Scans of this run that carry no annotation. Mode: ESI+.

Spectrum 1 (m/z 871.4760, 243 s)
183.151 17
300.123 18
326.179 27
443.250 84
444.251 22
545.217 17
556.324 18
736.369 18
754.394 20
871.479 100

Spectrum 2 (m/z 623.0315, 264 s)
227.175 19
351.961 19
413.343 17
413.980 28
455.994 18
477.988 35
540.006 78
541.000 17
558.015 32
623.031 100

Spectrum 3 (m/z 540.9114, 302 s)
181.062 23
210.066 29
352.945 69
354.948 100
355.951 32
379.031 40
381.033 61
382.038 37
444.928 29
540.916 32

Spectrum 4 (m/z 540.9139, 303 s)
153.001 33
210.068 45
352.948 63
354.945 72
355.948 24
379.032 74
380.038 20
381.031 100
382.035 16
540.913 39

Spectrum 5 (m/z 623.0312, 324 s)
331.955 24
455.990 23
475.999 17
477.987 38
478.979 17
479.991 19
494.011 22
540.008 100
558.015 52
623.031 83

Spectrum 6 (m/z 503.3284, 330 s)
189.020 13
244.169 100
245.171 33
246.176 18
260.162 84
261.165 19
284.686 13
323.221 12
353.247 12
415.084 12

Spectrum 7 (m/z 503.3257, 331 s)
95.090 9
155.974 8
189.967 7
193.999 7
244.168 100
245.174 32
247.903 8
260.163 55
261.165 15
359.027 8

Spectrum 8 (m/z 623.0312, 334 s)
291.942 25
331.962 26
413.971 22
457.995 19
475.986 28
477.988 31
540.005 69
558.019 21
621.413 100
623.029 100

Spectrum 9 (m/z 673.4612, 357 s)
335.792 5
339.236 6
341.207 100
342.209 20
357.199 19
358.208 5
359.215 86
360.221 14
361.212 7
362.247 9

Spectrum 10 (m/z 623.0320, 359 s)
195.061 14
260.814 13
293.176 18
337.232 30
415.967 23
455.990 20
477.992 31
519.992 21
540.009 100
623.035 74

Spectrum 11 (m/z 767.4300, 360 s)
133.072 11
335.216 15
400.715 11
411.152 10
451.175 16
453.188 100
453.323 13
454.191 50
455.306 11
555.340 11

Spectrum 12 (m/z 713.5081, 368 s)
280.262 9
282.281 22
299.305 100
299.360 5
300.308 23
437.196 5

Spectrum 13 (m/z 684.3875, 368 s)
143.080 13
268.167 37
269.171 16
269.218 17
270.184 100
271.191 19
351.292 12
437.192 78
438.200 23
439.191 15

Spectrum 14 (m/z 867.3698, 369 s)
271.094 12
284.206 9
311.259 12
318.124 9
328.896 11
380.097 11
437.190 19
453.167 100
454.166 28
491.126 9

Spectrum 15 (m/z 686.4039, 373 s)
83.875 5
184.052 5
261.123 5
270.183 14
272.201 100
272.317 5
273.203 16
274.204 7
323.229 5
437.192 5

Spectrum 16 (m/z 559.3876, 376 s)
270.187 5
272.201 100
273.203 24
274.202 4
288.196 65
289.200 13

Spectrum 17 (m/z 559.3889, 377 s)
159.068 5
270.183 6
272.201 100
272.242 4
273.203 27
274.205 5
288.196 85
289.200 18

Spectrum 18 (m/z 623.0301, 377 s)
273.192 14
287.945 21
290.928 17
331.946 14
415.971 15
455.982 13
477.982 22
540.002 86
558.021 38
623.026 100

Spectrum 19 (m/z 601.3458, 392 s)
123.117 9
282.280 17
300.285 15
320.202 16
322.272 35
323.120 10
323.160 100
323.277 15
324.162 25
339.280 9

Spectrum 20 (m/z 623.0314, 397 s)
282.283 38
322.273 33
415.965 34
455.980 30
477.989 53
540.007 71
541.009 24
558.028 29
621.410 24
623.026 100

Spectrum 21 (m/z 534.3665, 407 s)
86.104 14
116.067 13
172.074 15
227.083 13
241.102 13
287.096 15
295.219 12
363.213 16
390.971 14
534.370 100

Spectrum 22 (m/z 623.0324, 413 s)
310.307 32
320.224 14
324.230 24
327.337 100
328.341 37
393.967 15
477.996 16
540.008 55
558.012 11
623.034 38

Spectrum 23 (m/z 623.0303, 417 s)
310.307 35
327.337 61
393.970 22
415.975 29
455.987 26
477.986 33
540.006 54
541.008 28
558.017 35
623.030 100

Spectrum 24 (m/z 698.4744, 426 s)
184.072 5
298.221 8
300.232 100
301.232 26
321.144 5
421.230 10
422.231 7
423.237 6
695.432 4

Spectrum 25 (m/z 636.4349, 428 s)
99.040 10
199.068 15
299.163 13
330.954 10
337.199 15
340.217 11
365.131 19
421.232 12
461.476 11
636.439 100

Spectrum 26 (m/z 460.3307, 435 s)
79.057 13
91.057 27
109.100 15
124.994 13
173.135 13
339.290 33
343.221 16
345.219 21
376.154 13
460.329 100

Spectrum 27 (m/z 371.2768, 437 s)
95.088 12
130.067 9
137.104 9
162.053 11
213.097 9
224.050 9
224.154 9
233.071 9
313.042 9
371.276 100

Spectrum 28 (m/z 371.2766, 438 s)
95.090 12
123.123 14
134.074 12
200.104 13
202.103 14
211.088 11
227.176 13
264.272 16
324.318 10
371.278 100

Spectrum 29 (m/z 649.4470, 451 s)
133.084 15
204.174 17
239.084 15
319.221 20
346.293 16
351.135 21
352.259 20
379.187 15
380.178 21
649.451 100

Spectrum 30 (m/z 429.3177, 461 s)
95.086 5
97.101 5
101.020 6
109.102 6
120.083 6
132.104 5
146.062 5
189.034 5
194.162 7
429.319 100

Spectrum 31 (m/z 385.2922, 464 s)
132.088 7
135.116 6
155.151 6
169.104 6
180.120 6
184.076 5
324.329 10
325.328 11
359.122 6
385.293 100

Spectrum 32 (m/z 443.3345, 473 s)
96.089 10
108.087 9
109.104 10
129.110 10
216.044 10
236.171 10
272.198 11
283.261 22
340.317 24
443.332 100

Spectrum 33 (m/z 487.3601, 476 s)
93.071 9
115.038 7
136.052 7
156.101 9
191.083 8
296.816 7
314.173 7
319.270 9
386.780 9
487.358 100

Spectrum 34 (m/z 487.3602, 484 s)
135.137 7
155.109 8
163.112 9
288.205 9
329.106 10
377.103 8
413.243 10
443.231 8
445.359 9
487.359 100

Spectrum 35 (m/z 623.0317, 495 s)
264.260 30
315.209 37
393.956 45
415.974 45
455.995 45
457.971 37
475.995 55
477.991 30
540.001 100
623.026 61

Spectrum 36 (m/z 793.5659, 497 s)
116.119 14
184.074 18
185.094 13
233.168 15
323.189 15
437.224 17
605.552 16
606.537 16
607.588 17
793.564 100

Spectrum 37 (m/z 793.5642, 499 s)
107.971 7
115.108 7
173.162 7
184.074 26
438.198 7
465.337 7
605.554 7
606.544 7
651.530 7
793.563 100

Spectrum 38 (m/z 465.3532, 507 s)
166.119 13
179.043 12
212.233 14
219.017 12
223.244 12
299.070 12
311.293 42
346.225 14
368.351 31
465.354 100

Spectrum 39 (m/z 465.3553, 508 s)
87.067 16
188.067 23
197.068 15
241.949 13
299.194 15
311.292 43
353.232 18
368.358 25
431.309 14
465.355 100

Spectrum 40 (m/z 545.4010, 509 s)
83.047 9
149.133 13
181.155 20
182.163 10
199.163 9
212.112 12
264.122 9
311.297 10
373.145 8
545.404 100

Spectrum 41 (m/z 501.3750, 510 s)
97.029 5
124.115 6
159.118 5
195.061 5
197.076 5
341.220 5
357.323 5
396.089 5
447.030 5
501.375 100

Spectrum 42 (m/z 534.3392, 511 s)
163.152 6
203.056 5
304.266 5
395.361 6
422.215 29
423.216 6
478.313 7
531.321 6
532.393 6
534.341 100

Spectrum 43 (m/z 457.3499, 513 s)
136.089 8
141.132 6
156.081 8
219.765 6
336.186 8
378.250 7
380.163 6
383.359 6
433.811 8
457.350 100

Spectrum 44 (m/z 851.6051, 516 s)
173.022 8
173.154 11
174.154 8
184.073 31
379.281 19
380.279 9
426.378 7
679.418 8
848.664 7
851.603 100

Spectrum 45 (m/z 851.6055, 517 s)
117.093 8
184.073 19
232.195 7
372.293 6
379.274 13
436.302 8
535.343 6
792.591 6
795.593 9
851.605 100

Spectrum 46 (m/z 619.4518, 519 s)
108.085 70
115.076 67
117.091 100
137.104 30
166.124 43
175.130 47
204.155 54
233.175 33
309.224 29
367.146 34

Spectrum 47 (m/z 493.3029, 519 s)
109.925 8
120.089 8
178.841 8
211.094 8
213.066 100
214.067 12
215.072 7
237.115 12
248.125 8
294.171 7

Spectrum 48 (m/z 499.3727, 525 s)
162.125 37
182.120 17
182.150 13
190.121 63
191.113 19
208.135 28
218.116 18
219.971 14
236.127 100
254.138 37

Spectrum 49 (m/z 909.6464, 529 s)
117.087 9
162.081 10
173.154 16
283.035 13
322.671 10
375.699 9
577.518 16
578.525 10
608.437 9
909.650 100

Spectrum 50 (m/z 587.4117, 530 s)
234.149 16
239.161 20
262.143 14
278.140 15
280.152 29
281.142 15
421.254 39
530.344 35
585.391 30
587.411 100

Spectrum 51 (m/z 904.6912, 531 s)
115.113 23
117.093 18
149.025 12
173.154 100
175.130 21
186.072 11
231.195 22
242.287 12
289.237 11
904.690 31

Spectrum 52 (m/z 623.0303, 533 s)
185.086 31
264.268 75
265.270 43
282.278 53
393.969 35
395.973 51
477.995 71
487.683 34
540.005 100
623.031 76

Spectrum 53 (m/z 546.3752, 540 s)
109.099 17
258.151 17
276.158 21
299.050 20
301.064 23
360.332 20
432.232 25
434.252 40
544.370 19
546.377 100

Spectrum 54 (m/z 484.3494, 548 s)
113.059 15
158.116 14
173.154 36
233.188 15
375.179 14
425.184 16
439.280 17
478.329 13
481.247 100
482.253 38

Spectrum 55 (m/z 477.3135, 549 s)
159.087 16
223.089 16
254.075 16
291.081 54
347.139 92
365.195 21
403.201 100
404.205 30
475.375 16
477.318 32

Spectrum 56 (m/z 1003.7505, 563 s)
101.096 18
115.113 24
117.090 18
159.140 11
173.154 100
231.193 31
233.177 11
289.234 11
290.247 13
291.216 11

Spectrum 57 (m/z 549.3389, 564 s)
167.072 21
183.064 18
185.081 30
251.090 13
264.266 100
278.288 13
282.276 18
376.187 13
411.381 15
549.341 21

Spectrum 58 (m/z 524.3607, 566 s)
115.110 12
183.067 42
353.116 11
382.294 11
389.294 10
427.298 11
441.349 10
465.345 10
487.345 13
524.358 100

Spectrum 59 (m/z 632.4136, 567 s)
203.133 12
266.135 16
280.157 12
293.172 31
308.150 31
460.267 14
572.390 27
573.392 14
630.393 19
632.413 100

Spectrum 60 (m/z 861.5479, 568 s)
184.072 27
415.172 94
416.178 30
471.235 100
527.299 82
563.227 62
581.238 69
620.295 33
638.301 28
693.363 33

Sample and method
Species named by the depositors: Homo sapiens
MS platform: maXis
Preparation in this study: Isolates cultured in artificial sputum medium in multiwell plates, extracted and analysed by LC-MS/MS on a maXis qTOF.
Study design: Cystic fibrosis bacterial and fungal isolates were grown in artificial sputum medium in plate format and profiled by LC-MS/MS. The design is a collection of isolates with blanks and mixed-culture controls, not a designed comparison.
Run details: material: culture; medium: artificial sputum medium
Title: CF Strains ASM Media
